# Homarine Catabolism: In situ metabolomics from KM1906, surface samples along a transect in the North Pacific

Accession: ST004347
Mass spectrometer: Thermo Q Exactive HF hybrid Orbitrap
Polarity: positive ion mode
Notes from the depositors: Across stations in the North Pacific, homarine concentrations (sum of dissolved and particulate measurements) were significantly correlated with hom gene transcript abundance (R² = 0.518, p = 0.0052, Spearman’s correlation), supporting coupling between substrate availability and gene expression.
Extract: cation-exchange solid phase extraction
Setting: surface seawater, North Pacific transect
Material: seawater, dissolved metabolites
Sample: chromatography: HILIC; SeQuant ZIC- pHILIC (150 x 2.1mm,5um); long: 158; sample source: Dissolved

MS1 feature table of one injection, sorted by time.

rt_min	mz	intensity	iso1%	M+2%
12.49	73.040	1.8e4	-	-
12.49	673.095	1.7e4	-	-
12.49	368.097	1.7e4	-	-
12.49	543.209	1.6e4	-	-
12.49	170.154	1.6e4	-	-
12.49	153.077	1.5e4	-	-
12.49	242.025	1.5e4	-	-
12.51	337.153	5.0e4	-	-
12.51	730.299	4.8e4	-	-
12.51	398.124	2.9e4	-	-
12.51	258.021	2.7e4	-	-
12.51	392.116	2.4e4	-	-
12.51	265.041	2.1e4	-	-
12.51	122.060	1.9e4	-	-
12.51	174.034	1.8e4	-	-
12.51	418.159	1.7e4	-	-
12.51	250.128	1.5e4	-	-
12.51	176.093	1.5e4	-	-
12.52	544.214	6.2e4	-	-
12.52	460.125	3.0e4	-	-
12.52	175.026	2.7e4	-	-
12.52	462.123	2.5e4	-	-
12.52	86.097	1.7e4	-	-
12.52	417.125	1.5e4	-	-
12.52	84.081	1.5e4	-	-
12.54	593.132	2.9e4	-	-
12.54	261.143	1.9e4	-	-
12.54	361.028	1.5e4	-	-
12.55	548.164	2.5e4	-	-
12.55	570.147	2.4e4	-	-
12.55	210.196	2.0e4	-	-
12.55	384.403	2.0e4	-	-
12.55	212.212	1.6e4	-	-
12.57	190.057	4.3e4	-	-
12.57	172.024	3.8e4	-	-
12.57	236.039	1.9e4	-	-
12.57	572.911	1.7e4	-	-
12.57	293.030	1.6e4	-	-
12.57	263.124	1.6e4	-	-
12.57	116.082	1.5e4	-	-
12.58	483.110	5.8e4	-	-
12.58	355.368	3.7e4	-	-
12.58	545.110	2.2e4	-	-
12.58	149.117	1.5e4	-	-
12.60	215.988	2.6e4	-	-
12.60	98.060	2.0e4	-	-
12.60	159.065	2.0e4	-	-
12.60	114.066	1.7e4	-	-
12.60	195.088	1.6e4	-	-
12.60	218.990	1.5e4	-	-
12.62	110.060	1.9e4	-	-
12.62	232.968	1.7e4	-	-
12.62	235.081	1.7e4	-	-
12.62	170.118	1.5e4	-	-
12.63	238.976	6.3e4	-	-
12.65	278.995	1.8e4	-	-
12.65	124.051	1.7e4	-	-
12.66	278.969	2.3e4	-	-
12.66	357.098	1.9e4	-	-
12.66	172.097	1.8e4	-	-
12.66	113.060	1.7e4	-	-
12.66	252.045	1.5e4	-	-
12.68	124.041	1.9e4	-	-
12.68	369.135	1.8e4	-	-
12.69	71.050	1.9e4	-	-
12.69	72.045	1.6e4	-	-
12.71	185.117	1.7e4	-	-
12.72	212.055	3.6e4	-	-
12.72	353.906	2.0e4	-	-
12.72	296.918	1.7e4	-	-
12.74	315.920	3.0e4	-	-
12.74	92.071	2.5e4	-	-
12.74	358.201	1.9e4	-	-
12.74	452.881	1.7e4	-	-
12.74	316.954	1.7e4	-	-
12.74	182.027	1.5e4	-	-
12.76	140.959	7.6e4	-	-
12.76	234.918	7.0e4	-	-
12.76	338.870	4.7e4	-	-
12.76	203.956	4.1e4	-	-
12.76	556.842	2.6e4	-	-
12.76	300.977	2.2e4	-	-
12.76	219.936	1.7e4	-	-
12.76	323.910	1.7e4	-	-
12.76	364.866	1.6e4	-	-
12.77	202.933	1.8e4	-	-
12.77	314.886	1.8e4	-	-
12.77	166.064	1.7e4	-	-
12.79	431.033	1.5e4	-	-
12.80	574.853	2.0e4	-	-
12.80	375.887	1.9e4	-	-
12.80	274.931	1.7e4	-	-
12.80	140.126	1.5e4	-	-
12.82	78.956	3.1e4	-	-
12.82	139.988	1.9e4	-	-
12.82	460.854	1.9e4	-	-
12.82	547.916	1.6e4	-	-
12.82	106.972	1.6e4	-	-
12.82	151.097	1.6e4	-	-
12.83	168.946	8.1e4	-	-
